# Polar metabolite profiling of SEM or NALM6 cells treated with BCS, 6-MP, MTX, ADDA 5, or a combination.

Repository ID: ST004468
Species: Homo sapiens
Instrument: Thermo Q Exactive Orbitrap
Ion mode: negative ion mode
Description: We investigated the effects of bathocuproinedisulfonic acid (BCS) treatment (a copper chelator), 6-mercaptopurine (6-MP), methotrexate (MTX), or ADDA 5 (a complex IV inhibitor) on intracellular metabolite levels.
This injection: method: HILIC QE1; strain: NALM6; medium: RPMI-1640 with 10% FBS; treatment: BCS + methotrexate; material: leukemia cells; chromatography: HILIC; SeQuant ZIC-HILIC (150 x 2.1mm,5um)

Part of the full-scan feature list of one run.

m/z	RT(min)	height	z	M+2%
391.034	7.81	1.9e6	-	-
309.064	7.81	1.8e6	-	-
382.966	7.81	1.7e6	-	-
229.977	7.81	1.7e6	-	-
277.944	7.81	1.5e6	-	-
198.004	7.81	1.4e6	-	-
625.950	7.81	1.4e6	1	-
364.991	7.81	1.4e6	-	-
426.938	7.81	1.3e6	-	-
201.982	7.81	1.2e6	-	-
276.988	7.81	1.2e6	-	-
379.033	7.81	1.2e6	-	-
130.051	7.81	1.1e6	-	-
363.038	7.81	1.1e6	-	-
154.981	7.81	1.1e6	-	-
271.058	7.81	1.1e6	-	-
383.065	7.81	1.1e6	1	-
351.038	7.81	9.6e5	-	-
222.999	7.81	9.4e5	-	-
402.014	7.81	9.1e5	-	-
235.046	7.81	8.5e5	-	-
185.987	7.81	8.5e5	-	-
365.994	7.81	8.5e5	-	-
586.994	7.81	7.8e5	-	-
277.961	7.81	7.5e5	-	-
460.962	7.81	6.9e5	-	-
266.060	7.81	6.8e5	-	-
322.981	7.81	6.6e5	-	-
426.955	7.81	6.6e5	-	-
193.036	7.81	6.5e5	-	-
249.026	7.81	6.4e5	-	-
287.042	7.81	6.2e5	-	-
333.028	7.81	6.2e5	-	-
260.993	7.81	5.9e5	-	-
365.976	7.81	5.8e5	-	-
465.070	7.81	5.7e5	-	-
334.047	7.81	5.4e5	-	-
201.017	7.81	5.2e5	-	-
233.972	7.81	4.9e5	-	-
280.029	7.81	4.9e5	-	-
279.053	7.81	4.5e5	-	-
145.024	7.81	4.3e5	-	-
308.068	7.81	4.3e5	-	-
274.057	7.81	4.3e5	-	-
593.960	7.81	4.2e5	-	-
361.023	7.81	4.1e5	-	-
118.999	7.81	3.9e5	-	-
318.097	7.81	3.8e5	-	-
280.973	7.81	3.8e5	-	-
269.015	7.81	3.7e5	-	-
237.062	7.81	3.7e5	-	-
323.043	7.81	3.7e5	-	-
170.046	7.81	3.7e5	-	-
229.036	7.81	3.7e5	-	-
373.014	7.81	3.7e5	-	-
252.034	7.81	3.6e5	-	-
362.042	7.81	3.6e5	-	-
371.046	7.81	3.5e5	-	-
229.986	7.81	3.5e5	-	-
330.048	7.81	3.4e5	-	-
233.031	7.81	3.3e5	-	-
295.067	7.81	3.3e5	-	-
409.045	7.81	3.3e5	-	-
224.997	7.81	3.2e5	-	-
305.033	7.81	3.2e5	-	-
229.959	7.81	3.2e5	-	-
92.048	7.83	3.2e5	-	-
228.994	7.89	3.3e6	-	-
255.993	7.89	2.3e6	-	-
88.041	7.89	1.1e6	-	-
212.003	7.89	9.3e5	-	-
166.015	7.89	8.4e5	-	-
171.041	7.89	4.9e5	-	-
123.020	7.89	4.5e5	-	-
331.073	7.92	3.5e6	1	5
190.036	7.92	2.1e6	-	-
137.036	7.92	1.9e6	-	-
151.051	7.92	1.7e6	-	-
335.063	7.92	1.6e6	-	-
169.062	7.92	1.4e6	-	-
130.015	7.92	1.4e6	-	-
391.034	7.92	1.3e6	-	-
335.044	7.92	1.2e6	-	-
141.020	7.92	1.0e6	-	-
698.080	7.92	9.6e5	1	-
83.025	7.92	7.0e5	-	-
206.031	7.92	6.9e5	-	-
302.052	7.92	6.5e5	-	-
334.077	7.92	6.2e5	-	-
168.054	7.92	5.7e5	-	-
419.065	7.92	5.5e5	-	-
576.032	7.92	5.2e5	-	-
123.057	7.92	4.8e5	-	-
199.073	7.92	4.8e5	-	-
465.070	7.92	4.6e5	-	-
162.041	7.92	4.4e5	-	-
118.015	7.92	4.1e5	-	-
347.061	7.92	3.4e5	-	-
445.044	7.92	3.3e5	-	-
161.036	7.92	3.3e5	-	-
383.986	7.93	4.2e6	1	8
435.079	7.93	2.3e6	1	8
540.055	7.93	2.2e6	1	2
662.104	7.93	2.2e6	1	-
245.972	7.93	9.1e5	-	-
363.039	7.93	7.7e5	-	-
276.988	7.93	5.6e5	-	-
293.176	7.93	4.3e5	-	-
321.066	7.93	3.6e5	-	-
149.036	7.94	2.7e6	-	-
203.020	7.94	1.5e6	-	-
249.062	7.94	1.4e6	-	-
307.048	7.94	1.2e6	1	-
123.009	7.94	1.2e6	-	-
259.985	7.94	1.2e6	-	-
166.999	7.94	9.2e5	-	-
121.041	7.94	8.9e5	-	-
276.073	7.94	8.9e5	-	-
564.952	7.94	8.8e5	-	-
181.992	7.94	8.8e5	-	-
703.997	7.94	8.4e5	-	-
167.005	7.94	8.2e5	-	-
136.040	7.94	8.1e5	-	-
263.041	7.94	8.1e5	-	-
333.028	7.94	7.0e5	-	-
184.992	7.94	6.9e5	-	-
142.015	7.94	6.9e5	-	-
320.965	7.94	6.7e5	-	-
350.976	7.94	6.2e5	-	-
292.068	7.94	6.2e5	-	-
249.026	7.94	6.2e5	-	-
172.025	7.94	6.1e5	-	-
171.007	7.94	5.5e5	-	-
137.025	7.94	5.0e5	-	-
461.013	7.94	5.0e5	1	-
98.025	7.94	4.9e5	-	-
153.019	7.94	4.6e5	-	-
171.030	7.94	4.6e5	-	-
193.008	7.94	4.5e5	-	-
136.028	7.94	4.4e5	-	-
165.031	7.94	4.1e5	-	-
294.084	7.94	4.0e5	-	-
377.074	7.94	3.9e5	-	-
113.036	7.94	3.8e5	-	-
114.020	7.94	3.8e5	-	-
351.495	7.94	3.8e5	-	-
168.043	7.94	3.6e5	-	-
251.078	7.94	3.5e5	-	-
139.015	7.94	3.5e5	-	-
124.041	7.94	3.3e5	-	-
127.051	7.97	5.5e6	1	-
126.020	7.97	1.2e6	-	-
109.041	7.97	1.0e6	-	-
152.036	7.97	5.4e5	-	-
245.078	7.97	5.1e5	-	-
134.047	7.97	4.8e5	-	-
135.057	7.97	4.7e5	-	-
130.087	7.97	4.7e5	-	-
125.007	7.97	4.5e5	-	-
122.991	7.97	4.2e5	-	-
111.020	7.97	4.1e5	-	-
124.017	7.97	4.0e5	-	-
139.023	7.97	3.3e5	-	-
245.031	8.00	4.1e6	1	-
217.047	8.00	4.1e6	-	-
563.949	8.00	4.1e6	-	-
349.059	8.00	2.2e6	1	-
88.988	8.00	2.0e6	-	-
335.017	8.00	1.7e6	-	-
199.036	8.00	1.2e6	-	-
261.062	8.00	1.2e6	-	-
317.033	8.00	1.2e6	1	-
281.471	8.00	9.3e5	-	-
278.999	8.00	8.8e5	-	-
125.036	8.00	7.7e5	-	-
100.041	8.00	7.4e5	-	-
247.094	8.00	7.2e5	-	-
201.021	8.00	7.0e5	-	-
129.039	8.00	6.8e5	-	-
148.033	8.00	6.7e5	-	-
274.972	8.00	6.4e5	-	-
232.984	8.00	6.2e5	-	-
235.046	8.00	6.1e5	-	-
146.059	8.00	6.0e5	-	-
347.044	8.00	5.9e5	-	-
197.003	8.00	5.8e5	-	-
272.089	8.00	5.7e5	-	-
230.067	8.00	5.3e5	-	-
348.063	8.00	5.3e5	-	-
343.077	8.00	5.3e5	-	-
319.049	8.00	5.2e5	-	-
229.987	8.00	5.0e5	-	-
565.944	8.00	4.7e5	-	-
505.003	8.00	4.6e5	-	-
242.177	8.00	4.6e5	-	-
352.955	8.00	4.5e5	-	-
316.036	8.00	4.3e5	-	-
345.028	8.00	4.2e5	-	-
168.007	8.00	4.1e5	-	-
390.050	8.00	4.1e5	-	-
129.031	8.00	4.1e5	-	-
341.073	8.00	4.0e5	-	-
248.078	8.00	4.0e5	-	-
165.020	8.00	3.9e5	-	-
179.056	8.00	3.9e5	-	-
262.057	8.00	3.7e5	-	-
449.075	8.00	3.7e5	-	-
232.047	8.00	3.5e5	-	-
335.953	8.00	3.4e5	-	-
319.079	8.00	3.4e5	-	-
429.049	8.00	3.4e5	-	-
559.973	8.00	3.3e5	-	-
89.025	8.02	2.2e6	-	-
85.030	8.02	2.2e6	-	-
192.023	8.02	1.7e6	-	-
80.965	8.02	1.5e6	-	-
72.993	8.02	6.7e5	-	-
74.025	8.02	4.4e5	-	-
86.025	8.02	4.1e5	-	-
119.035	8.05	3.2e6	-	-
368.056	8.05	2.2e6	1	-
189.004	8.05	1.5e6	-	-
245.972	8.05	7.0e5	-	-
144.030	8.05	5.7e5	-	-
303.037	8.05	3.3e5	-	-
376.042	8.07	6.5e5	1	-
175.015	8.08	4.3e6	-	-
271.005	8.08	1.1e6	-	-
838.135	8.08	1.0e6	-	-
235.046	8.08	6.2e5	-	-
217.036	8.08	6.1e5	-	-
387.039	8.08	5.3e5	-	-
393.080	8.08	4.8e5	-	-
461.075	8.08	3.4e5	-	-
322.022	8.10	2.9e6	-	-
456.025	8.10	9.1e5	-	-
379.053	8.10	8.6e5	1	-
389.034	8.10	7.7e5	-	-
302.036	8.10	5.6e5	-	-
431.077	8.10	4.3e5	-	-
231.051	8.10	4.3e5	-	-
396.972	8.10	4.2e5	-	-
246.034	8.10	4.0e5	-	-
391.012	8.10	3.9e5	-	-
259.476	8.10	3.7e5	-	-
319.078	8.10	3.5e5	-	-
301.043	8.12	8.5e5	-	-
175.004	8.13	1.4e6	-	-
249.022	8.13	9.5e5	-	-
175.011	8.16	5.4e6	-	-
374.043	8.16	4.1e6	-	-
303.466	8.16	2.1e6	-	-
266.089	8.16	1.7e6	1	-
245.972	8.16	6.5e5	-	-
287.041	8.16	5.5e5	-	-
437.020	8.16	5.4e5	-	-
428.030	8.16	4.9e5	-	-
274.972	8.16	4.5e5	-	-
299.100	8.16	3.9e5	-	-
390.017	8.16	3.8e5	-	-
303.037	8.16	3.4e5	-	-
208.986	8.18	4.3e6	-	-
211.002	8.18	3.4e6	-	-
226.996	8.18	4.4e5	-	-
242.176	8.18	3.7e5	-	-
411.080	8.18	3.6e5	-	-
210.983	8.21	1.3e6	-	-
231.062	8.21	9.9e5	-	-
609.936	8.21	9.1e5	-	-
124.988	8.21	8.1e5	-	-
91.728	8.21	7.0e5	-	-
354.997	8.21	5.8e5	-	-
272.089	8.21	5.4e5	-	-
303.967	8.21	4.6e5	-	-
397.111	8.21	4.6e5	-	-
231.051	8.21	4.2e5	-	-
389.014	8.24	1.9e6	-	-
212.999	8.24	1.3e6	-	-
571.055	8.24	8.9e5	-	-
308.982	8.24	8.7e5	-	-
393.014	8.24	7.9e5	-	-
375.015	8.24	7.1e5	-	-
396.972	8.24	6.9e5	-	-
304.464	8.24	6.6e5	-	-
152.036	8.24	6.2e5	-	-
386.089	8.24	4.2e5	-	-
358.047	8.26	5.5e6	-	-
607.940	8.26	5.2e6	1	-
353.993	8.26	3.3e6	-	-
245.972	8.26	2.2e6	-	-
253.003	8.26	2.1e6	1	-
157.014	8.26	2.1e6	-	-
365.036	8.26	1.7e6	-	-
233.031	8.26	1.7e6	-	-
234.992	8.26	1.5e6	-	-
86.001	8.26	9.5e5	-	-
131.035	8.26	9.3e5	-	-
110.991	8.26	8.7e5	-	-
349.042	8.26	7.8e5	-	-
263.002	8.26	7.3e5	-	-
348.058	8.26	6.9e5	-	-
283.265	8.26	6.7e5	-	-
235.046	8.26	6.3e5	-	-
322.981	8.26	6.2e5	-	-
472.056	8.26	5.7e5	-	-
363.038	8.26	5.4e5	-	-
240.063	8.26	5.2e5	-	-
302.053	8.26	4.8e5	-	-
374.054	8.26	4.7e5	-	-
275.014	8.26	4.7e5	-	-
410.961	8.26	4.2e5	-	-
257.031	8.26	4.0e5	-	-
275.041	8.26	3.7e5	-	-
331.031	8.26	3.6e5	-	-
377.074	8.26	3.4e5	-	-
406.009	8.28	1.2e6	1	-
333.047	8.28	8.3e5	-	-
347.026	8.28	8.2e5	-	-
71.014	8.29	2.6e6	-	-
375.003	8.29	2.1e6	1	-
73.030	8.29	1.0e6	-	-
175.077	8.29	8.9e5	-	-
391.089	8.29	6.5e5	-	-
229.959	8.29	5.5e5	-	-
535.075	8.29	5.0e5	-	-
362.993	8.29	4.9e5	-	-
372.031	8.29	4.9e5	-	-
476.052	8.29	4.8e5	-	-
572.002	8.29	4.7e5	-	-
342.058	8.29	4.5e5	-	-
273.026	8.29	4.4e5	-	-
428.969	8.29	4.3e5	-	-
505.065	8.29	4.2e5	-	-
437.021	8.29	4.1e5	-	-
374.083	8.29	4.0e5	-	-
445.076	8.29	3.8e5	-	-
452.107	8.29	3.7e5	-	-
338.074	8.29	3.6e5	-	-
477.071	8.29	3.5e5	-	-
276.073	8.29	3.3e5	-	-
175.049	8.32	2.4e6	-	-
131.046	8.32	2.2e6	-	-
83.014	8.32	1.8e6	-	-
353.062	8.32	1.8e6	-	-
163.025	8.32	1.4e6	-	-
85.005	8.32	6.4e5	-	-
114.028	8.32	6.0e5	-	-
423.080	8.32	5.0e5	-	-
265.020	8.32	4.4e5	-	-
175.055	8.34	1.6e6	-	-
174.996	8.34	1.3e6	-	-
254.991	8.34	8.3e5	-	-
386.067	8.34	7.3e5	-	-
281.470	8.34	4.0e5	-	-
139.004	8.37	5.6e5	-	-
327.048	8.40	4.6e6	1	9
175.039	8.40	4.3e6	-	-
175.087	8.40	4.3e6	-	-
138.986	8.40	3.9e6	-	-
106.996	8.40	3.7e6	-	-
229.986	8.40	2.3e6	-	-
570.998	8.40	2.2e6	-	-
255.063	8.40	2.0e6	-	-
337.090	8.40	1.7e6	-	-
135.057	8.40	1.5e6	-	-
364.991	8.40	1.4e6	1	-
276.987	8.40	1.4e6	-	-
152.989	8.40	1.4e6	-	-
350.976	8.40	9.8e5	-	-
426.938	8.40	8.9e5	1	-
125.024	8.40	8.6e5	-	-
260.993	8.40	8.3e5	-	-
291.073	8.40	7.8e5	-	-
505.066	8.40	7.2e5	-	-
489.071	8.40	5.6e5	-	-
263.041	8.40	5.5e5	-	-
293.177	8.40	5.4e5	-	-
224.044	8.40	4.9e5	-	-
314.052	8.40	4.9e5	-	-
275.980	8.40	4.7e5	-	-
303.975	8.40	4.5e5	-	-
461.075	8.40	4.5e5	1	-
229.959	8.40	3.7e5	-	-
453.090	8.40	3.7e5	-	-
472.056	8.40	3.5e5	-	-
273.977	8.40	3.5e5	-	-
360.095	8.40	3.4e5	-	-
531.977	8.40	3.3e5	-	-
503.081	8.40	3.3e5	-	-
310.004	8.40	3.3e5	-	-
321.001	8.40	3.3e5	-	-
464.076	8.40	3.2e5	-	-
496.096	8.40	3.2e5	-	-
305.052	8.42	3.7e6	-	-
247.046	8.42	3.4e6	1	-
174.964	8.42	2.7e6	-	-
321.047	8.42	2.4e6	-	-
71.014	8.42	2.3e6	-	-
175.046	8.42	1.9e6	-	-
219.051	8.42	1.6e6	-	-
